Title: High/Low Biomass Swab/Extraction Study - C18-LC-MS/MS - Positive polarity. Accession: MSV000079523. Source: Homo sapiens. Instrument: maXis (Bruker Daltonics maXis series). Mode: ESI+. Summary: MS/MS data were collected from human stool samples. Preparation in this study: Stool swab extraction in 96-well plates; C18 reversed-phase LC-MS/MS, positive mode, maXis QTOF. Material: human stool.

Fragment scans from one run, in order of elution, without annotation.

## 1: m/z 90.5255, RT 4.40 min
76.0143	6
79.0155	18
87.0011	25
88.0239	100

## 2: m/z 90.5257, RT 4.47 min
79.0172	100
79.5154	68
81.5207	77
82.5959	6
85.5160	27
88.0235	68

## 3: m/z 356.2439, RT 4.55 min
99.0482	34
184.1317	33
196.1015	30
206.1670	31
254.2520	29
319.1285	30
328.1631	53
328.2450	54
354.2296	34
356.2410	100

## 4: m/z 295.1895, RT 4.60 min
95.0963	56
119.0869	53
125.0971	79
163.0728	70
235.1230	71
237.1118	51
265.2065	54
277.1836	52
277.2186	100
285.1467	56

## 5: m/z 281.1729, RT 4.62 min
95.0838	100
109.0995	63
177.1098	62
195.0998	54
236.1667	57
245.1512	59
254.2140	66
263.1254	65
273.1268	58
281.1744	88

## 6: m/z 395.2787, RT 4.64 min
125.0953	72
163.0715	72
189.1291	83
205.1236	76
359.2675	100
377.2647	87
378.2667	97
393.1920	71
393.2220	84
393.2646	83

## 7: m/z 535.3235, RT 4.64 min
143.1046	25
193.0952	17
261.1085	41
323.6552	18
333.1705	17
337.1043	22
363.0055	19
366.2718	17
533.3024	65
535.3178	100

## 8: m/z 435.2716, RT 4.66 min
206.0843	6
208.1214	5
209.0374	6
245.1384	5
274.1555	5
305.1354	5
354.4089	5
375.2144	5
433.2577	15
435.2731	100

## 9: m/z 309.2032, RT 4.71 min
185.1257	46
187.1111	44
197.0884	45
251.1263	51
275.1987	49
291.1949	82
293.2087	72
299.1670	47
307.1888	43
309.2047	100

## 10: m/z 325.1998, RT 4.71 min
149.0838	68
153.0940	70
225.1790	100
226.1407	94
253.1122	68
263.1996	100
279.1935	96
291.1941	98
309.1493	68
323.0795	79

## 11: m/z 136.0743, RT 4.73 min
97.9944	30
115.0151	27
117.0239	30
118.9958	24
133.0607	20
136.0744	100

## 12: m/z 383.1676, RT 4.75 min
114.0900	16
121.1019	28
125.0682	17
127.0751	18
151.1123	26
177.0931	20
323.1456	25
381.1539	21
381.1919	20
383.1718	100

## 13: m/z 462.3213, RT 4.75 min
185.9545	10
201.1509	10
261.1122	20
272.2016	14
273.2027	8
290.2121	100
291.2160	15
333.1711	11
443.3255	11
462.3173	66

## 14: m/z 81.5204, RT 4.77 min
79.0176	100
79.5189	70

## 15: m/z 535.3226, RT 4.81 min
144.1155	10
236.1393	13
261.1129	21
279.1623	12
347.1851	12
419.2480	21
517.2625	11
517.3120	16
533.3074	39
535.3223	100

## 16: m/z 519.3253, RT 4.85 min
255.0992	11
292.2066	12
329.1473	13
335.1731	18
403.2195	13
454.1872	12
473.2857	13
483.2862	13
517.3171	33
519.3284	100

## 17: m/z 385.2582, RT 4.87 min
109.1037	72
125.0993	74
140.1052	69
151.1125	58
195.1376	100
214.1436	64
340.2084	65
349.2420	73
367.2552	83
383.1743	80

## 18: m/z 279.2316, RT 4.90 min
111.0855	88
111.1168	72
145.0957	80
149.0936	85
182.0789	100
188.0097	71
195.1437	70
238.1631	82
240.1000	79
249.0858	95

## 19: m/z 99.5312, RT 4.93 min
87.5039	100
97.0736	19

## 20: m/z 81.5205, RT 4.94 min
79.0168	100
79.5172	95

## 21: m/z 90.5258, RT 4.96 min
79.0179	64
79.9557	10
83.9147	28
88.0234	100

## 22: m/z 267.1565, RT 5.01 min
109.1016	18
118.0089	16
153.0793	20
165.0532	23
171.0583	16
181.1250	19
212.1418	21
240.1208	20
251.1642	17
267.1572	100

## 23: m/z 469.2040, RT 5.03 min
116.9055	15
119.0817	17
147.1165	37
233.0777	28
261.1120	62
262.1281	14
267.1542	16
409.1894	28
410.1828	23
469.2056	100

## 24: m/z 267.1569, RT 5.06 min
99.0799	12
163.1480	13
176.0767	11
209.1178	19
231.0646	11
233.1910	11
243.1409	11
245.0512	11
249.1560	17
267.1565	100

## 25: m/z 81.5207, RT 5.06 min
79.0183	100
79.5171	67

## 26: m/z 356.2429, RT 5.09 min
109.1017	13
121.0696	13
163.0756	20
173.1111	13
195.0425	15
250.0346	13
257.1901	13
318.1105	13
338.2380	19
356.2443	100

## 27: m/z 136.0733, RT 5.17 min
92.0472	14
97.9905	27
98.9612	23
126.0395	24
136.0722	100

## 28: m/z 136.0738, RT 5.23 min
86.9134	3
109.0664	27
119.0848	11
133.0631	48
136.0748	100

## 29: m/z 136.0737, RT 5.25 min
94.0649	20
118.9634	14
119.0220	4
124.9883	21
126.0418	16
136.0737	100

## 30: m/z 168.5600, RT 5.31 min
95.0838	55
105.0341	100
105.9638	47
133.1067	49
140.0183	59
144.0558	79
151.9401	47
157.0280	51
166.0432	67
166.0670	66

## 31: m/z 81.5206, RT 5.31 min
79.0182	100
79.4108	21
79.5189	44

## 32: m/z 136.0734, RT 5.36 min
124.0431	18
136.0744	100

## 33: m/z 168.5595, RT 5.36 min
84.9561	37
105.0346	100
106.0375	50
124.0852	40
126.0485	41
126.0976	43
154.0724	57
155.0636	41
157.0480	39
158.0712	54

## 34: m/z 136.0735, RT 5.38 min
119.0891	13
124.0519	23
130.1006	16
136.0733	100

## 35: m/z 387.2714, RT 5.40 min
123.0796	8
136.9276	12
173.1001	9
185.1529	8
271.1289	8
289.2237	8
325.1523	9
341.1277	20
342.1313	12
387.2728	100

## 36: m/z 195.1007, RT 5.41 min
95.0490	45
108.0927	41
119.0849	44
133.0976	41
136.0753	53
167.0715	57
168.0708	41
177.0174	42
177.1285	45
195.0993	100

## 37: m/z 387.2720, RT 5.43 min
151.0153	11
170.0899	13
183.1456	13
214.1070	11
267.1400	11
323.1190	24
341.1298	19
364.1475	29
382.1618	11
387.2713	100

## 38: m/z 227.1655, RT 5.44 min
105.0337	83
123.0774	48
128.1105	52
153.1311	53
160.9918	54
191.0783	52
191.1861	51
203.0900	53
209.1527	100
219.0871	62

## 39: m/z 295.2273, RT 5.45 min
112.0200	97
139.1117	78
145.1029	75
156.1051	76
169.0904	91
211.0921	83
266.2211	79
279.1989	95
279.2286	100
287.1715	72

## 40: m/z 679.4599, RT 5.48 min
261.1108	7
337.1048	51
338.1091	17
365.1360	100
365.2273	12
366.1378	19
405.2332	8
619.2306	7
677.4295	8
679.4578	53

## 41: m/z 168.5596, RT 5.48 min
105.0327	83
105.0714	48
110.0049	46
147.0880	57
151.0935	48
157.0506	41
158.0438	100
159.0979	51
161.1382	42
167.0414	37

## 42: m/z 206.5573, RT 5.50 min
105.0336	100
106.0364	14
160.9915	22
161.0296	5
179.0011	28
186.0430	11
195.0481	27
196.0545	5
197.0121	33
204.0549	22

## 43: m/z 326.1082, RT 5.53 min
105.0333	42
117.9572	11
123.0862	10
149.0591	52
173.0796	10
296.1009	16
303.0671	11
305.2017	11
311.0753	10
326.1078	100

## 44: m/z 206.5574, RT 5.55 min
105.0350	100
125.9882	18
142.1223	18
150.9835	16
160.9910	68
179.0018	31
191.0645	18
195.0506	76
197.0112	41
204.0519	27

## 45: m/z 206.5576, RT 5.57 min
105.0342	100
121.1046	16
146.1034	13
160.9915	20
179.0011	56
187.1155	25
195.0494	63
196.1211	36
197.0114	24
204.0346	18

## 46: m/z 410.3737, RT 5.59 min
105.0348	10
123.0797	9
150.0662	17
296.1285	8
348.3286	14
350.3390	10
367.3729	9
376.3210	43
377.3208	16
410.3735	100

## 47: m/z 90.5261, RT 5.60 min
79.0163	100
79.0800	11
88.0180	11

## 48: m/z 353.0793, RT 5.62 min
124.0809	49
173.0981	48
175.1102	51
205.1666	48
235.0410	58
249.2651	48
271.2077	48
335.1627	52
351.2171	79
353.0806	100

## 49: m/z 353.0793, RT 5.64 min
181.0825	80
219.0489	76
239.1278	85
247.0945	73
247.1445	81
264.1072	75
268.1973	73
281.6962	100
331.2076	89
337.1493	78

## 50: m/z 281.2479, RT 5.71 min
83.0836	50
91.0542	48
95.0850	49
111.1179	53
155.1064	45
175.1521	44
207.1761	42
263.2369	63
264.2314	48
281.2447	100

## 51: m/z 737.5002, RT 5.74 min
127.0762	9
327.0477	8
337.1070	8
358.1617	9
360.4191	9
532.3354	8
716.5161	8
733.5558	9
735.4927	10
737.5001	100

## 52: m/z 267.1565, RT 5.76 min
105.0346	13
137.1278	8
163.1109	12
169.1628	10
186.0331	9
186.1145	9
200.0920	10
222.1463	10
249.1508	14
267.1562	100

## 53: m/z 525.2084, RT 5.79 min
170.1054	10
261.1125	9
305.0977	11
337.1099	9
348.1453	9
409.1227	20
462.0856	11
523.2798	11
523.3392	11
525.2103	100

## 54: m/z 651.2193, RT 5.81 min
165.0686	6
176.1297	6
267.1627	6
335.2095	7
337.1050	100
337.2382	11
338.1075	25
339.2475	6
628.1422	6
649.4197	8

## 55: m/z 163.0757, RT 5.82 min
84.9616	19
105.0338	71
130.0485	19
139.9804	20
142.0607	18
144.0005	25
147.0011	19
150.1199	17
152.0603	18
163.0781	100

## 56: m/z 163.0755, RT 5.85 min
79.0180	13
100.9889	11
104.9185	10
105.0335	47
106.0396	16
122.0780	13
126.1021	11
139.9807	11
151.0690	11
163.0773	100

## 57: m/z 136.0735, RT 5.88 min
106.0334	18
134.0143	15
136.0718	100

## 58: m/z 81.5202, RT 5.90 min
79.0154	100
79.5191	89

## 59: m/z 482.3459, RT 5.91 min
204.1395	11
233.1527	15
251.1211	12
293.2084	20
310.2388	11
311.2175	11
339.1633	15
356.2378	13
429.3009	13
482.3456	100

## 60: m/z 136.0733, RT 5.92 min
97.9924	41
136.0733	100

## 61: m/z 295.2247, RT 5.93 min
167.1055	91
195.0978	100
232.1175	65
241.1288	68
261.0880	78
272.1347	65
273.1419	78
277.2120	85
278.2228	97
293.2100	74

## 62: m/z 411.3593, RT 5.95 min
105.0326	15
149.1373	20
160.1276	16
163.0780	16
167.0876	15
223.1294	18
376.3235	17
377.3132	19
409.2615	30
411.3610	100

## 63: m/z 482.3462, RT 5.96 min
212.1640	18
272.1510	18
293.2095	46
312.2227	18
337.1215	17
338.2265	17
441.1010	17
462.2971	25
464.7559	16
482.3462	100

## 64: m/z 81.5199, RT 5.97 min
79.0205	100
79.5207	50

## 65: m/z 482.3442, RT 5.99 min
133.1016	20
167.0591	15
172.1286	17
254.2044	18
293.2082	26
311.2422	21
348.1375	15
366.2626	15
464.3306	15
482.3458	100

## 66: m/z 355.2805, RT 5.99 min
99.0640	29
101.0388	31
107.0862	33
182.1521	49
267.0421	31
272.1313	30
304.1948	33
331.1920	31
353.1223	35
355.2795	100

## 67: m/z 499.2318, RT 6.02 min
141.0908	17
160.9867	25
261.1117	100
262.1136	39
263.1228	16
267.1589	18
365.1441	17
365.2973	18
419.2866	20
497.3285	19

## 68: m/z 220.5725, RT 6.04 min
97.1010	17
105.0337	100
108.9584	17
160.9871	17
179.0033	31
197.0125	38
198.0151	16
209.0651	69
216.0810	20
218.0728	36

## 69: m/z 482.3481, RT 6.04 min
105.0347	49
111.0793	40
155.1626	39
201.0268	38
308.2243	52
312.2560	65
362.1260	100
366.1317	45
464.3344	42
480.3382	50

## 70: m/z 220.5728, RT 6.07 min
105.0326	100
137.1372	27
160.9901	51
179.0015	45
190.1833	23
197.0125	33
202.2578	27
209.0680	43
215.0196	24
218.0705	25

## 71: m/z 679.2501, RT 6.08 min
267.1605	4
323.2301	4
337.1058	100
337.2387	4
338.1073	25
339.1783	5
365.1351	82
366.1429	20
677.4142	6
677.4485	5

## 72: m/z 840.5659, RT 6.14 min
133.0859	72
177.1113	22
191.1030	20
233.1895	42
234.1973	29
263.3031	28
432.1530	21
649.3057	21
652.6689	21
840.5686	100

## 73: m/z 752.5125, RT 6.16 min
133.0886	36
143.0863	22
243.8206	22
261.1139	26
276.1311	21
277.2160	42
448.0812	27
634.2612	22
750.4500	26
752.5165	100

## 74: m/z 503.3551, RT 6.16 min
163.0784	31
205.1379	22
210.1169	20
265.1475	19
267.1575	33
328.9816	18
331.2067	20
397.1016	21
501.3136	44
503.3552	100

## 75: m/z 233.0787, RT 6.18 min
105.0340	100
160.9917	36
172.0970	21
179.0024	18
197.0117	45
209.0647	59
210.0698	15
215.0249	24
221.0816	13
233.0790	38

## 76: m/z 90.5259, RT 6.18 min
79.0190	100
79.0799	6
86.0205	41
88.0218	57

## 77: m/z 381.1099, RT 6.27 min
160.9918	31
167.0903	35
171.0091	30
173.1686	28
179.0016	28
261.1622	29
291.1815	36
304.2509	29
318.0680	30
381.1093	100

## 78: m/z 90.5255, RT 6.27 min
79.0198	71
88.0234	100
90.5239	39

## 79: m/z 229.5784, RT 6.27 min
105.0321	100
143.1054	41
160.9923	83
171.0299	43
193.1175	38
197.0139	86
198.0221	56
209.0705	62
212.1335	45
218.0720	98

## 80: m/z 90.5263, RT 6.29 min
76.5110	33
79.0176	38
79.1542	12
79.5208	33
79.5563	8
88.0228	100
88.1057	16
88.2980	4
88.5280	29
90.5239	10

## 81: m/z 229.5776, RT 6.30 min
105.0336	100
109.0997	44
124.0898	40
149.0654	49
150.0612	38
169.1527	41
184.1292	46
209.0654	60
215.0246	38
226.0665	41

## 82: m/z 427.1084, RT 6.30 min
139.1142	36
160.9947	46
165.0279	35
246.2203	35
281.1027	36
295.2260	38
322.3801	39
403.3625	40
409.2335	39
427.1072	100

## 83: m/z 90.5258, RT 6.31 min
76.5179	29
79.0163	34
87.0006	42
88.0224	100
88.5354	24
90.5276	10

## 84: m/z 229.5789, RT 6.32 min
99.0464	60
105.0307	100
142.9651	49
148.0856	71
149.0593	51
165.1581	67
173.0693	56
179.0043	59
191.1141	49
209.0650	80

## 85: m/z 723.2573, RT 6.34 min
365.1376	29
379.2834	19
381.1108	100
381.1910	15
382.1204	31
434.2096	15
545.2807	15
637.3745	17
704.3866	16
721.4686	28

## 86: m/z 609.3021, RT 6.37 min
190.9712	15
209.0520	16
241.2176	24
267.1569	71
333.0802	16
365.1349	100
366.1430	19
426.0536	14
435.0966	16
441.6905	15

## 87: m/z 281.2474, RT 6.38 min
83.0927	100
93.0725	94
109.1025	65
143.1052	53
149.0236	83
150.0236	72
179.1417	61
220.1801	59
221.2313	60
263.2383	84

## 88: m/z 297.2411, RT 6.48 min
135.1159	73
137.1046	60
183.1378	100
197.0551	58
221.2613	71
235.2421	58
243.2140	59
251.2348	74
279.2328	73
297.2379	60

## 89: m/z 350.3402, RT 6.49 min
89.0581	19
93.0706	17
95.0839	21
123.1082	17
139.1445	17
165.0942	17
219.2225	16
259.1290	16
296.0941	18
350.3431	100

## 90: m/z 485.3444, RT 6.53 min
80.0695	12
113.1330	15
133.0851	11
145.1053	11
166.0886	12
210.1109	16
232.1222	15
261.1132	15
470.3535	12
485.3462	100

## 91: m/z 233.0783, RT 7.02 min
121.0697	13
151.8521	15
165.0764	11
172.0978	18
173.1032	16
191.9616	13
204.1256	11
209.0664	13
219.1402	13
233.0770	100

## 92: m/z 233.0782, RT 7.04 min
87.0458	14
88.0477	11
133.9682	10
172.0426	12
172.0957	9
189.1263	10
192.1294	12
204.1423	12
221.1517	11
233.0779	100

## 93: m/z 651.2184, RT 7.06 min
166.0943	5
215.0854	5
337.1042	100
338.1077	31
339.1041	11
365.1345	6
443.2624	4
648.3712	5
648.4105	7
649.4722	5

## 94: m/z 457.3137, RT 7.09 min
105.0388	11
149.1325	8
211.2039	11
229.2145	13
243.1443	9
261.1148	13
343.7486	9
399.3145	12
438.3061	9
457.3124	100

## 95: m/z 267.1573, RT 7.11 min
98.9574	11
99.0958	18
109.1018	10
141.1121	10
186.1149	25
209.0980	11
222.1584	10
249.1425	10
252.1580	13
267.1566	100

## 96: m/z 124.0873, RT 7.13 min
95.0470	8
124.0872	100

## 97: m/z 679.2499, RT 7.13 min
337.1041	46
338.1062	24
365.1369	100
365.2199	12
366.1414	35
370.1889	12
619.4326	12
675.4541	10
675.5654	10
677.4827	99

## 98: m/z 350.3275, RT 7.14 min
85.1046	27
107.0781	31
108.0782	24
109.1058	27
133.0884	38
143.0506	27
151.0962	100
172.1105	26
239.1030	24
333.2989	77

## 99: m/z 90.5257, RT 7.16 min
79.0173	85
88.0237	67
89.0225	100

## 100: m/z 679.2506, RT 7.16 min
123.9414	8
233.0700	8
337.1053	88
338.1115	13
355.1097	9
365.1355	100
366.1400	30
375.0902	8
676.4731	9
677.4793	33
